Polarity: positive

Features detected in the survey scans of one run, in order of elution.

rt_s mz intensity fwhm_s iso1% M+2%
24 403.237 2.9e3 1 - -
24 402.242 2.8e3 2 - -
24 524.333 2.7e3 2 - -
24 293.949 2.6e3 5 - -
24 300.205 2.5e3 1 - -
24 192.032 1.3e4 3 - -
24 172.134 9.1e3 1 - -
24 192.160 7.4e3 2 - -
24 405.210 7.2e3 2 - -
24 515.150 6.8e3 2 40 -
24 596.177 6.0e3 2 47 -
24 375.221 4.7e3 2 27 -
24 173.093 4.4e3 2 - -
24 434.121 3.7e3 2 37 -
24 166.087 3.6e3 2 - -
24 139.051 3.4e3 2 - -
24 331.207 3.3e3 2 - -
24 677.205 2.9e3 2 63 -
24 469.245 2.6e3 1 - -
24 134.118 1.9e4 2 7 -
24 192.035 1.5e4 3 - -
24 145.050 9.3e3 2 - -
24 179.991 3.7e3 9 - -
24 234.908 2.6e3 5 - -
25 316.997 4.2e3 6 - -
25 275.939 3.9e3 4 - -
25 193.931 7.5e3 7 - -
25 254.011 3.0e3 3 - -
25 207.986 3.0e3 8 - -
25 147.114 2.9e3 6 - -
25 161.982 5.7e3 7 15 -
25 202.038 4.5e3 3 - -
25 261.948 3.4e3 7 - -
26 136.932 1.7e4 9 - -
26 296.068 1.6e4 4 - -
26 204.997 1.3e4 8 - -
26 189.019 3.1e3 5 - -
26 292.199 2.6e3 4 - -
26 163.969 4.2e3 8 - -
26 223.965 4.0e3 8 - -
